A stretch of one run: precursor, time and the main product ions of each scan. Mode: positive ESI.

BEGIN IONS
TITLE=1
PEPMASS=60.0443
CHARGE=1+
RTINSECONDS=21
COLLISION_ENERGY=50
60.0443 100
43.0178 36
42.0337 1
END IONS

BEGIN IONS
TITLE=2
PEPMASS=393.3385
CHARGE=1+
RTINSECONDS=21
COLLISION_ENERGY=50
322.2528 100
251.1666 44
186.3009 19
107.7437 19
305.0883 18
152.7907 18
110.7640 18
108.1567 18
83.5103 15
END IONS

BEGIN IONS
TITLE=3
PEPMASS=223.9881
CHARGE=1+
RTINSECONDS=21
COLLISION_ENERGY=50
94.7310 100
116.5809 93
82.5307 86
160.4624 84
211.4867 80
59.1144 77
86.9140 77
END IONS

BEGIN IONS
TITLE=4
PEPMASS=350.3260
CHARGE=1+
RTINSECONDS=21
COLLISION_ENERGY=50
176.2031 100
199.8515 100
129.8582 94
113.9760 94
END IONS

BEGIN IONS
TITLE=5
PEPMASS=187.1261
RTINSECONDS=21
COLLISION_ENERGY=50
119.9756 100
118.9678 41
68.0549 36
88.0217 35
59.0769 34
END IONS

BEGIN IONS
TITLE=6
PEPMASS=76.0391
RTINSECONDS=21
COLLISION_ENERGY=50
76.0393 100
45.5153 33
END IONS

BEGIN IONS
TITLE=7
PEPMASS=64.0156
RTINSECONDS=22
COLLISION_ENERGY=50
40.1587 100
61.1515 97
43.1637 96
END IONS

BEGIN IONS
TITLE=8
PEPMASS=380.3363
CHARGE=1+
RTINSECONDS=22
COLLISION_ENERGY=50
201.2024 100
55.6822 95
51.3258 95
63.5227 87
75.5441 85
101.2935 80
END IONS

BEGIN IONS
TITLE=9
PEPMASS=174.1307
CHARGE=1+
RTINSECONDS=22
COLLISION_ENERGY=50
174.1304 100
42.5067 87
92.6583 69
159.1769 63
139.0941 61
56.2129 57
END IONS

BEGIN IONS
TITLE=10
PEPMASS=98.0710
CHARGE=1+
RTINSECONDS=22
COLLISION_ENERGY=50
98.0711 100
83.9197 16
42.9832 12
END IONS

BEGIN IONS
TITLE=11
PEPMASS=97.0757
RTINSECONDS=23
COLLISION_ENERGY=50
97.0759 100
60.8872 8
END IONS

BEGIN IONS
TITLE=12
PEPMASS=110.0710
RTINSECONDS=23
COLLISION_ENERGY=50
110.0707 100
59.4878 48
82.8240 44
54.1407 39
END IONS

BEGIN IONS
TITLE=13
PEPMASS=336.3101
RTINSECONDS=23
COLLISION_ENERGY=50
317.4418 100
121.5719 94
242.4155 91
89.0595 90
85.2257 90
296.2345 88
123.7400 82
END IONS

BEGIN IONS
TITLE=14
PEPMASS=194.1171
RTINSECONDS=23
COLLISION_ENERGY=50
135.0442 100
194.1175 69
107.0491 32
58.0651 31
95.0109 22
END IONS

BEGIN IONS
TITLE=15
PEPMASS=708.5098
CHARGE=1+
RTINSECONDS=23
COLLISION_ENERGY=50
495.2654 100
327.0779 93
551.3334 87
607.3921 61
383.1415 61
439.2029 53
251.0471 19
285.7151 17
END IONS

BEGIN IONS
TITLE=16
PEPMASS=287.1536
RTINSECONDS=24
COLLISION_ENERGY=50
180.0806 100
177.0669 65
97.0047 30
99.0803 27
END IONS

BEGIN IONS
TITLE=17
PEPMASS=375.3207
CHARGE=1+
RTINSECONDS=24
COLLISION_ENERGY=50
282.4979 100
105.7003 97
50.2443 96
220.1732 92
78.3566 87
133.9298 86
END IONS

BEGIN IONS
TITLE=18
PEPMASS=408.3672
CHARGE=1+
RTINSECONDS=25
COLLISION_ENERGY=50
70.9346 100
53.5506 98
119.0043 96
104.1903 91
END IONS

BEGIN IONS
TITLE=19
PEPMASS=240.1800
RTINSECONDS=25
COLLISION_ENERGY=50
89.0599 100
65.6603 88
133.2865 85
199.5939 83
71.4788 83
186.0365 76
126.3690 74
81.7887 72
END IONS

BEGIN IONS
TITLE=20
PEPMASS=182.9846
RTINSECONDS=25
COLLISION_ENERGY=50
113.9641 100
59.6484 81
98.5027 80
47.5655 80
56.4688 79
99.7912 77
165.7115 77
69.5104 75
84.7319 74
104.9894 69
END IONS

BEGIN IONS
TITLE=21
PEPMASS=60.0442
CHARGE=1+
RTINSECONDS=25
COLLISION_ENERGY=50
60.0443 100
43.0178 35
42.0337 1
END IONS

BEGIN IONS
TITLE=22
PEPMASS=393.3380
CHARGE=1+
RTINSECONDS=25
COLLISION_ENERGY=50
322.2515 100
251.1682 27
250.1562 21
100.0200 17
91.0394 17
262.7545 16
52.0041 15
281.9654 15
311.9814 14
END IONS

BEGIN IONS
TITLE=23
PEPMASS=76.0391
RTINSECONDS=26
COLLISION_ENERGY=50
76.0392 100
57.0842 32
54.5518 30
END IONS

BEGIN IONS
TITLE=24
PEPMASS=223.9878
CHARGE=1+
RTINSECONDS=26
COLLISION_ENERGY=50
170.9889 100
178.8279 98
57.8035 89
108.6744 88
215.6850 83
55.8304 82
75.6514 81
END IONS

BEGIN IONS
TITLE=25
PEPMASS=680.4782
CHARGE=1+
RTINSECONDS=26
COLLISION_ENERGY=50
477.0182 100
181.8899 94
133.4120 89
92.3137 88
90.6410 87
258.4104 84
END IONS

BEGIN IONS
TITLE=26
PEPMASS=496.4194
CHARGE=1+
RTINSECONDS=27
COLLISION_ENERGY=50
263.6684 100
398.5598 100
148.8127 99
90.3391 97
65.6900 96
71.1542 96
67.0298 93
318.0560 85
87.4014 84
129.5654 78
END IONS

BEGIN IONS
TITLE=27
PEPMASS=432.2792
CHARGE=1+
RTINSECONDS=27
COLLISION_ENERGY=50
53.2902 100
322.3585 80
342.2057 78
56.8533 78
64.2549 75
75.1054 72
55.5167 67
END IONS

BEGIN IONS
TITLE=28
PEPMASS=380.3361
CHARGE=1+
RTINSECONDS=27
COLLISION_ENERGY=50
64.9402 100
84.8482 93
91.2468 92
END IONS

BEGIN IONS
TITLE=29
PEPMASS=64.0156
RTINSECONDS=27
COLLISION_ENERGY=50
61.8171 100
45.5122 83
57.2156 74
END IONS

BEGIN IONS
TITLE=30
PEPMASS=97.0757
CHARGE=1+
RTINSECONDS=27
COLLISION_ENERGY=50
97.0760 100
49.3791 8
END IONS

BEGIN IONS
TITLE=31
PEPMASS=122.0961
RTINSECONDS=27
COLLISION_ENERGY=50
122.0960 100
63.9933 7
END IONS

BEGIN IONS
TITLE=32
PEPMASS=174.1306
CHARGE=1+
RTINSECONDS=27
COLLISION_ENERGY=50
52.1574 100
41.8436 86
70.4648 83
60.3889 79
72.5468 71
END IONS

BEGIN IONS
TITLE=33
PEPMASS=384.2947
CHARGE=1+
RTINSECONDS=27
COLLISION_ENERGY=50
137.3346 100
157.8856 99
292.7576 98
183.5625 95
71.8765 93
74.3894 92
END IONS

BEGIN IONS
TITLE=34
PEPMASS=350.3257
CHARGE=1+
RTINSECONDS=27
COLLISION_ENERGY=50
69.8973 100
79.7701 79
186.5396 79
184.2240 77
81.3229 73
211.3226 69
END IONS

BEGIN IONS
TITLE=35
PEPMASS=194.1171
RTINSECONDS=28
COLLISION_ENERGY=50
135.0441 100
58.0651 36
107.0489 33
194.1163 31
END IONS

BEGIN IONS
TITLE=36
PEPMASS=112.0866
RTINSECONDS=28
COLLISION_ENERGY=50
64.8001 100
43.5249 98
87.7497 88
41.2387 80
END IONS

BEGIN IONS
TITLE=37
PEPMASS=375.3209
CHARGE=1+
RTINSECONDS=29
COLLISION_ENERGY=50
108.9055 100
283.5123 92
76.3889 82
140.9116 80
210.5327 78
78.7359 73
END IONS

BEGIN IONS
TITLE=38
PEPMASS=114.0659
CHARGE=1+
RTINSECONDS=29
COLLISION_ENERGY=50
114.0662 100
44.0495 93
END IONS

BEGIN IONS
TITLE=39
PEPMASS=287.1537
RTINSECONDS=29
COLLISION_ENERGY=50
180.0805 100
177.0678 98
97.0050 50
81.0699 32
END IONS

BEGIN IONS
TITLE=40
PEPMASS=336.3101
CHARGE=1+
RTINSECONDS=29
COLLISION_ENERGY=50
195.7760 100
69.3738 87
201.4644 86
209.7538 84
212.9144 81
END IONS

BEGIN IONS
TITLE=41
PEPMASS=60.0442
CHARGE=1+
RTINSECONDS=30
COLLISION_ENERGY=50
60.0443 100
43.0178 33
42.0337 1
END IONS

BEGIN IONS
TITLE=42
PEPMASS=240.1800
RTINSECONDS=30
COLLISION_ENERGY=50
121.3803 100
85.6076 94
END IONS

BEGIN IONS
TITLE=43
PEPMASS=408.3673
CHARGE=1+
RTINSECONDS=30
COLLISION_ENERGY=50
53.4616 100
60.9294 100
286.4463 87
154.4427 83
112.4838 76
END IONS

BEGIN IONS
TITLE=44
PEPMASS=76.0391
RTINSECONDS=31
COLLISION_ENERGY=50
76.0392 100
51.0824 29
41.9515 26
51.6279 25
46.7773 25
43.0433 24
48.2156 23
40.9004 22
END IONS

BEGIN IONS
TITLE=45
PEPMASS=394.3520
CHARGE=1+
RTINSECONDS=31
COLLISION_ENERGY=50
323.2570 100
134.0976 76
350.8029 63
51.9493 61
END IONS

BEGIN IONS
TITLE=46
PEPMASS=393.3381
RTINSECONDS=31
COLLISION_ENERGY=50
322.2530 100
94.6806 11
82.7021 10
75.2870 10
END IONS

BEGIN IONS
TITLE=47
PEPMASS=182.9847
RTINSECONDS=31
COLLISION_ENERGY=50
142.6128 100
169.9402 90
56.9969 85
75.4424 85
77.9923 80
74.5413 80
96.5715 79
END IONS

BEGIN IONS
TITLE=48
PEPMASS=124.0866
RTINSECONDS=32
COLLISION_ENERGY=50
124.0872 100
51.9966 60
END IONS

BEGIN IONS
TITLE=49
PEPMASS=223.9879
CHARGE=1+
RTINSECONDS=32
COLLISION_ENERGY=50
222.4788 100
52.0443 80
98.5387 70
END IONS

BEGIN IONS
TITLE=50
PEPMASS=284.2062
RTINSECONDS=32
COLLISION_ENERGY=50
187.9535 100
96.1755 100
94.7532 97
87.2388 92
222.4281 90
184.9803 85
END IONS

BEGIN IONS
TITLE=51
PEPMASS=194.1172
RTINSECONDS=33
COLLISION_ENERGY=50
135.0442 100
194.1174 79
107.0491 18
178.7920 18
58.0653 17
END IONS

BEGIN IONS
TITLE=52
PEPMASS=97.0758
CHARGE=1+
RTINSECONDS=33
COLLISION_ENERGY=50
97.0758 100
97.0396 23
END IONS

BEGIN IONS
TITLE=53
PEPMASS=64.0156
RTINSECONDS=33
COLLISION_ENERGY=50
59.5625 100
46.1060 99
END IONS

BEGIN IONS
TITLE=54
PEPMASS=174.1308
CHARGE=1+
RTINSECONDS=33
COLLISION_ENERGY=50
41.0396 100
77.7367 95
111.3978 88
41.0906 87
END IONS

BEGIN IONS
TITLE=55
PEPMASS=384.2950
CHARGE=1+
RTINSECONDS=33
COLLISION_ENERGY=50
215.5573 100
58.2970 90
78.1280 87
184.5494 86
79.8863 84
55.2150 82
END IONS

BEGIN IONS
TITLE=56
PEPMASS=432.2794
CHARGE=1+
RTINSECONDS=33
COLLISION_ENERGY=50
374.4186 100
315.2491 91
137.5992 88
200.4086 85
END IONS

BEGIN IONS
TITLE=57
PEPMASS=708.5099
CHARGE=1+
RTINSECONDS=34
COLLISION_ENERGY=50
495.2661 100
327.0782 85
551.3256 67
439.2024 51
383.1393 45
607.3884 37
184.8431 16
632.5634 15
80.1119 14
240.0855 14
END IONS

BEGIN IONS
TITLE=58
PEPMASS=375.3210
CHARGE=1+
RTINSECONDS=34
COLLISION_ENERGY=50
61.3262 100
75.0225 91
120.5496 90
194.5434 90
66.8088 85
85.8848 81
73.1552 81
END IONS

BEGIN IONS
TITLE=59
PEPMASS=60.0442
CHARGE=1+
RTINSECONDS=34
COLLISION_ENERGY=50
60.0443 100
43.0178 37
42.0338 1
END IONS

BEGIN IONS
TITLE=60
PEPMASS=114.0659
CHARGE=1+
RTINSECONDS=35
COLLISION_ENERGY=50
114.0663 100
44.0494 88
72.0807 23
END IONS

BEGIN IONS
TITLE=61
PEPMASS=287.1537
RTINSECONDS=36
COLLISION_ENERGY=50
180.0806 100
177.0671 70
97.0048 23
101.1244 22
END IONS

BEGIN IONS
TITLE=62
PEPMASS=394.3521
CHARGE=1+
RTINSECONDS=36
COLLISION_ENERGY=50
323.2558 100
89.0600 51
379.3253 44
80.0675 42
END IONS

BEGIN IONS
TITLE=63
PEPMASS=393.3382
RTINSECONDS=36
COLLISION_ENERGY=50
322.2521 100
251.1687 19
53.4573 15
158.7055 15
93.2102 15
146.2759 14
END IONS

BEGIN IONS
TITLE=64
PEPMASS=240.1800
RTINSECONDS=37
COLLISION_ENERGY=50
81.0151 100
156.1014 87
57.4894 81
68.7338 79
63.7262 77
58.5845 73
END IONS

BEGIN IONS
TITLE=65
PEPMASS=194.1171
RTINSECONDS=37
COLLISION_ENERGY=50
135.0437 100
194.1178 60
58.0651 23
105.0471 17
END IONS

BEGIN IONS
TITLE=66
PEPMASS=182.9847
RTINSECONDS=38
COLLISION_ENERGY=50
113.9640 100
74.0245 90
147.8539 84
61.7973 81
50.6320 72
END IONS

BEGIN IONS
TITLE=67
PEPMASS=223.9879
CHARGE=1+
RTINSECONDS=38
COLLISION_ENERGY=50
50.2427 100
137.9651 91
68.6168 91
136.4164 84
END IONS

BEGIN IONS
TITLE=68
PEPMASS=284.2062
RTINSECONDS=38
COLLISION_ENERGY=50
139.6397 100
64.4514 94
63.1512 92
152.9338 87
END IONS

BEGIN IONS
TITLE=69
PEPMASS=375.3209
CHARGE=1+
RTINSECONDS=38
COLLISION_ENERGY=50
135.1839 100
71.0320 90
83.5331 90
77.0058 85
127.7732 84
78.9587 81
100.4799 79
74.6187 77
END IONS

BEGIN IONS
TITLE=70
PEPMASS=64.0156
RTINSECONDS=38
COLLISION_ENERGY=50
40.4051 100
49.7936 100
END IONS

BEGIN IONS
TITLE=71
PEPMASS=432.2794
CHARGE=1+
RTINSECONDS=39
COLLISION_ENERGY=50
226.4304 100
174.7548 97
89.1963 88
END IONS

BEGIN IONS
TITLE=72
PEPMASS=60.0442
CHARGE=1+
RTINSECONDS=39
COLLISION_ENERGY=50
60.0443 100
43.0178 36
42.0337 2
END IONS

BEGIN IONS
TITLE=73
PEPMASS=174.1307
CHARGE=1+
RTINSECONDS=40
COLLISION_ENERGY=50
174.1307 100
71.7238 74
85.5449 68
95.7039 65
90.7429 65
100.1960 65
75.9762 63
END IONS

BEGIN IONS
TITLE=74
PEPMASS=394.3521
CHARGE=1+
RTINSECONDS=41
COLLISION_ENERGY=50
323.2562 100
273.2584 53
89.0600 51
70.0823 47
275.9883 45
109.1475 45
END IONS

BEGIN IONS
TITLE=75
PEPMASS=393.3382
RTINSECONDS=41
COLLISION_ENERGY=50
322.2534 100
72.1734 16
68.8734 16
81.2755 15
50.2687 15
306.5516 14
65.7114 14
250.1582 13
END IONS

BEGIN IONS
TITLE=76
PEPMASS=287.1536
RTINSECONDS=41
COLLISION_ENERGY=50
180.0802 100
177.0669 94
97.0052 35
181.0878 24
196.1202 23
240.0194 19
END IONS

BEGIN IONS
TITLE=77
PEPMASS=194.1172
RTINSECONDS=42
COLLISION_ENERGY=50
135.0440 100
194.1178 70
107.0492 38
58.0651 26
70.0760 19
END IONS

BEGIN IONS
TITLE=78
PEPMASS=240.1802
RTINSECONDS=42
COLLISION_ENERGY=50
52.2965 100
195.0793 75
68.8280 74
106.5271 65
50.6783 63
END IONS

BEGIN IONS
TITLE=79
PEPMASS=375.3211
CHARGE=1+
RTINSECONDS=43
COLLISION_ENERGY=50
83.6119 100
123.5676 79
146.5466 78
54.0199 68
62.7461 67
END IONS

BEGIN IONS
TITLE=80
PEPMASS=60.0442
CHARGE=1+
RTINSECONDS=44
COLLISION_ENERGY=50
60.0443 100
43.0178 35
42.0337 1
END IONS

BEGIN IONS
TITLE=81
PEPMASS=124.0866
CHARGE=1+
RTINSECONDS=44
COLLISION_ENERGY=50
124.0867 100
80.0495 56
END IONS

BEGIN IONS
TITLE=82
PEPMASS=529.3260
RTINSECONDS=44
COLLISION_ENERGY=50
133.1011 100
91.0543 67
471.2640 62
382.1346 60
149.0963 50
518.9066 49
END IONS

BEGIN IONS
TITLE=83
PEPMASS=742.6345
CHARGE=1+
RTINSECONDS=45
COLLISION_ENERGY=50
101.0403 100
441.3385 67
157.0668 57
235.8226 15
95.0856 15
513.4700 14
95.9496 13
247.2538 13
395.8244 13
END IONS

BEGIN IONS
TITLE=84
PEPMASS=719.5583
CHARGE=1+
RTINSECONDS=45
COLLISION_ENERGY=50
719.5596 100
79.9527 5
453.2981 1
149.0905 1
311.3875 1
END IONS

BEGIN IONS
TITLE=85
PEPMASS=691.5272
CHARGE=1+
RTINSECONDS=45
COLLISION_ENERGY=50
691.5286 100
379.2593 3
453.3020 3
382.2990 1
472.4789 1
261.0398 1
END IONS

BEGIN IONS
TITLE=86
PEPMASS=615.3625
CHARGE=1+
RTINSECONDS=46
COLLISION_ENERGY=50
89.0596 100
85.0761 96
108.8631 45
161.0398 39
150.8284 39
465.7945 38
END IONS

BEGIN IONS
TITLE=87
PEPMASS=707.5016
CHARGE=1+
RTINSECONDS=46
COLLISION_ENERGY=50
441.1233 100
96.6943 98
142.5336 88
75.8967 87
379.4953 84
END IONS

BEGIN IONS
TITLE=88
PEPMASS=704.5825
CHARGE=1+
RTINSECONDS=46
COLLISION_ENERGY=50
313.2746 100
95.0854 86
85.1009 78
81.0699 76
109.1013 69
101.0403 61
413.3063 49
239.2375 35
127.0879 32
343.7135 31
END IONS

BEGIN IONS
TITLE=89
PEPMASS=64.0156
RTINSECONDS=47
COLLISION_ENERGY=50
58.2066 100
40.9201 99
50.5590 85
END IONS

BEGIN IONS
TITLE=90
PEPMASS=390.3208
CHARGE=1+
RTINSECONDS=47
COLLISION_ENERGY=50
262.6934 100
63.2783 94
273.5873 93
144.2354 93
275.7841 93
92.3951 90
61.2086 90
66.4398 88
132.9712 85
51.6981 83
END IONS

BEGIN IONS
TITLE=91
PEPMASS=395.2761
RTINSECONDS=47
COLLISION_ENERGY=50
395.2791 100
57.0697 26
50.8431 20
95.1878 20
54.1789 18
END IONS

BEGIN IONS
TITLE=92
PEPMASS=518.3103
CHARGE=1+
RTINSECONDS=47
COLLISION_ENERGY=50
95.7620 100
244.3679 92
374.4051 91
147.3091 87
62.9956 83
70.8106 82
82.5201 75
END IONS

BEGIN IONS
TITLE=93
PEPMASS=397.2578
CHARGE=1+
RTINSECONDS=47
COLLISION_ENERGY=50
67.2177 100
181.5172 98
60.7271 92
170.7287 92
240.0815 91
84.2684 88
END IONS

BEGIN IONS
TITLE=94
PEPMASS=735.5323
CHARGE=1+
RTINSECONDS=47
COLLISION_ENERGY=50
98.8745 100
369.1359 92
END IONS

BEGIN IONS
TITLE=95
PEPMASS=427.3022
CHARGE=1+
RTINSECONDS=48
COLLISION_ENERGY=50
427.3029 100
94.8451 16
406.6587 15
314.1718 14
97.3257 13
83.6911 13
END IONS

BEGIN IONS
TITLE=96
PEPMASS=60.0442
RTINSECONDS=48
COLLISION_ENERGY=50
60.0443 100
43.0178 37
42.0338 1
END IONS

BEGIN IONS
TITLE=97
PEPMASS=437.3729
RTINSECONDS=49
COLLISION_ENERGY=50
81.0702 100
384.3328 96
54.9051 71
END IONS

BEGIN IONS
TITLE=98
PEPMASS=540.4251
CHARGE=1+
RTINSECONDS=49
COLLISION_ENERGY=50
270.2794 100
88.0757 57
169.0859 56
493.4511 38
95.0751 34
140.0484 29
END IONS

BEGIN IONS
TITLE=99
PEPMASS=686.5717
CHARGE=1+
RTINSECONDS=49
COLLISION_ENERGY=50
101.0404 100
157.0670 75
413.3083 64
95.0857 30
101.0480 26
86.1232 22
END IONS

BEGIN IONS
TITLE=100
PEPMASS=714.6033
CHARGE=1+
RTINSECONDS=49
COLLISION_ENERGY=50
101.0405 100
157.0653 81
281.3700 55
118.7293 53
END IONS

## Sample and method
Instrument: Thermo Orbitrap Exploris 240
Run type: blank
Title: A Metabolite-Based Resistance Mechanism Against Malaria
